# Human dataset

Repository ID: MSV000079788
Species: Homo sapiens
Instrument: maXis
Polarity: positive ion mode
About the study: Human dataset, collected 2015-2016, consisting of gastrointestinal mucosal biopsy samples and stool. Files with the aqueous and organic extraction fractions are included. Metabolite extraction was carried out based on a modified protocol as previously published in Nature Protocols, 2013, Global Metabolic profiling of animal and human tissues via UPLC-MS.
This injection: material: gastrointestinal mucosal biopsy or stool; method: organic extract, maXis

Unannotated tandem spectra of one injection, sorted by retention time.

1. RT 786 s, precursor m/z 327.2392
strong (>30%): 327.239 325.220
medium (5-30%): 186.236 223.149 162.145 194.875 182.108 229.899 230.873 165.123 269.211 248.150 231.121 184.212 311.166 175.114 284.296 311.194 210.890 180.962 256.272 270.295

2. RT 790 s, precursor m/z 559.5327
strong (>30%): 559.534
medium (5-30%): 282.295 382.096 503.442 514.537 245.038 265.143 153.942 220.219 265.228 525.260 299.258 318.087 369.080 413.105
weak (<5%): 155.036 353.248 328.221 395.251 515.453 184.895 532.534

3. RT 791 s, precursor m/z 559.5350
strong (>30%): 559.533
medium (5-30%): 228.217 361.285 177.095 353.697 554.710 328.841 349.355
weak (<5%): 511.404 542.841 515.350 557.964 290.090 380.288 415.368 556.294 521.396 540.029 557.454 406.354 448.229 507.290

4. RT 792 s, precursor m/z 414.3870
strong (>30%): 414.386
medium (5-30%): 395.248 215.018 244.236 231.160 184.931 177.021 283.871 399.353 400.386 235.173 398.237 333.282 203.128 398.344 201.077 264.284 349.192 397.210 184.083 245.166 329.952

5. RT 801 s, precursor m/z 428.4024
strong (>30%): 428.404
medium (5-30%): 426.154 193.003 274.170 370.266 384.312 153.027 353.777 327.179 119.088 262.115 341.400 201.030 261.025 370.316 426.421 399.350 137.064 190.907 216.113 216.140 223.118

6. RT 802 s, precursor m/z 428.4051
strong (>30%): 428.406
medium (5-30%): 412.373
weak (<5%): 372.343 223.106 139.111 189.022 132.997 356.309 421.228 406.461 118.072 253.083 225.118 312.182 327.240 163.082 425.293 163.925 380.333 381.326 185.137 319.918

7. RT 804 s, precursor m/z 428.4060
strong (>30%): 428.406
medium (5-30%): 145.003 181.850 276.182 258.772 311.081 168.000 299.168 300.952 341.808 219.220 426.389 399.355 217.152 65.053 161.055 244.850 104.109 222.128 321.331 359.186 385.270

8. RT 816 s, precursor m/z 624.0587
strong (>30%): 622.057
medium (5-30%): 540.031 478.011 558.040 393.986
weak (<5%): 476.015 456.006

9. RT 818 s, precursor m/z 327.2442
strong (>30%): 327.244
medium (5-30%): 139.117 109.111 158.970 281.187 264.284 325.222 249.163 251.920 239.147 220.881 117.963 183.086 230.892 105.071 207.154 179.151 186.235 118.969 128.967 133.976 325.272

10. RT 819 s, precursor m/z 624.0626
strong (>30%): 622.058
medium (5-30%): 540.032 558.040 476.014 456.004
weak (<5%): 478.011 415.992 393.988

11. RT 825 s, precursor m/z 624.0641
strong (>30%): 622.060
medium (5-30%): 540.034 478.014 476.017 351.976 558.045
weak (<5%): 456.014 393.988

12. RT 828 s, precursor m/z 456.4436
strong (>30%): 456.443
medium (5-30%): 327.238 417.258 454.297 246.873 146.931 159.180 340.241 241.092 166.101 199.157 413.167 428.700 425.398 390.791 246.823 191.122 319.002 408.368 452.786 149.069
weak (<5%): 454.428

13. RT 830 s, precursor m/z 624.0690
strong (>30%): 622.061
medium (5-30%): 540.032 393.990 478.014 558.045 624.066
weak (<5%): 351.975 415.994

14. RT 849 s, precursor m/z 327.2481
strong (>30%): 327.247
medium (5-30%): 215.899 325.230 199.088 232.884 207.151 261.917 128.971 162.058 187.121 183.086 158.978 217.900 256.264 209.029 91.059 192.883 263.922 228.905 272.785 124.094 269.241

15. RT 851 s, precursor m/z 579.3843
strong (>30%): 579.378
medium (5-30%): 433.180 387.171 577.411 506.301 468.381 411.131 253.136 576.398 373.268 284.220 332.171 373.222 488.274 345.251 315.216 124.090 535.419 328.255
weak (<5%): 411.067 533.393 419.195

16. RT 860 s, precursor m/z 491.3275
strong (>30%): 491.321
medium (5-30%): 489.327 190.914 139.048 401.153 134.036 417.265 338.011 449.327 223.001 447.239 355.998 213.026 355.208 489.443 445.291 488.318 218.098 221.017 357.259 349.216 443.384

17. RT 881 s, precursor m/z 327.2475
strong (>30%): 327.245
medium (5-30%): 158.974 222.879 233.914 199.023 174.876 245.894 215.895 228.904 132.832 159.979 239.888 262.905 241.194 292.995 155.025 189.058 208.141 173.878 240.044 175.123 248.222

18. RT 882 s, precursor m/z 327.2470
strong (>30%): 327.246
medium (5-30%): 325.234 190.911 165.119 229.904 231.882 261.909 212.886 230.883 116.055 237.908 148.034 211.122 220.924 233.916 207.138 167.048 157.106 195.141 215.899 217.891 234.913

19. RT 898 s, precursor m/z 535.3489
strong (>30%): 535.349
medium (5-30%): 139.082 304.149 272.133 533.374 299.212 333.259 170.066 271.134 401.220 354.996 318.799 353.269 399.256 491.256 189.019 268.916 320.985 266.172 282.965 442.410 168.987

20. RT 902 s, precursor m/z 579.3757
strong (>30%): 579.374
medium (5-30%): 327.240 443.179 170.066 126.036 202.014 577.395 218.096 345.212 177.159 493.252 443.241 411.324 164.113 246.844 373.249 463.078 489.332 577.431 429.205 546.398 453.232

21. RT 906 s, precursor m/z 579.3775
strong (>30%): 579.375
medium (5-30%): 343.233 430.160 327.239 340.984 577.451 350.174 373.242 278.087 421.293 567.075 241.047 440.178 441.188 250.156 146.918 174.901 274.192 375.266 489.128 311.020 443.332

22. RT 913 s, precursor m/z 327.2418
strong (>30%): 327.240
medium (5-30%): 210.892 230.873 202.879 232.882 243.953 243.904 299.210 215.897 231.861 118.077 246.908 233.919 187.234 121.116 285.194 325.235 186.230 192.879 212.886 216.898 253.141

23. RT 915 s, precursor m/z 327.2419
strong (>30%): 327.243
medium (5-30%): 126.969 215.896 243.891 233.907 116.066 239.176 251.913 262.914 288.159 230.877 196.889 117.152 281.153 220.874 186.230 205.879 305.751 177.097 222.872 240.879 228.901

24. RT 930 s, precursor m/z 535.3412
strong (>30%): 535.343
medium (5-30%): 325.151 409.209 428.217 301.182 107.091 355.267 175.081 331.997 131.090 242.904 532.491 273.151 492.547 354.997 426.815 357.011 442.417 353.254 405.331 491.462 533.377

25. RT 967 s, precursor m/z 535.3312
strong (>30%): 535.331 158.967
medium (5-30%): 532.396 440.402 198.068 327.236 119.085 369.165 396.150 245.087 207.036 127.056 467.199 389.096 135.003 103.867 243.093 287.147 374.081 164.921 165.833 221.004

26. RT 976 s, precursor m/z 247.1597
strong (>30%): 124.083 148.082
medium (5-30%): 165.109 125.086 107.056 189.108

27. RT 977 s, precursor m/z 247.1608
strong (>30%): 124.084 148.082
medium (5-30%): 165.110 107.057 149.087 189.110

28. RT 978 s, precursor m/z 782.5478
strong (>30%): 146.978 782.547 599.484 723.475 184.068 577.503
medium (5-30%): 724.478 600.489 578.507 467.244 265.244 579.514
weak (<5%): 158.961 601.490 207.991 147.982 109.099 123.111 441.228 599.584

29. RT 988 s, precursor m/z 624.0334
strong (>30%): 622.029
medium (5-30%): 540.005 477.989

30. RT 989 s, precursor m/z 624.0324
strong (>30%): 622.028
medium (5-30%): 540.005 477.988
weak (<5%): 393.970 558.015

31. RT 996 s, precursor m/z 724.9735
strong (>30%): 701.960 703.957 702.965 711.951
medium (5-30%): 602.030 683.950 712.946 582.015 681.951 682.474 205.194 535.998 552.749 701.760 542.659 431.897 573.179 437.454 457.323 623.249 541.008 685.146

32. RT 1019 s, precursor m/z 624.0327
strong (>30%): 622.028
medium (5-30%): 540.004
weak (<5%): 477.987

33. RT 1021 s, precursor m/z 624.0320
strong (>30%): 622.028
medium (5-30%): 540.005 477.988
weak (<5%): 558.015
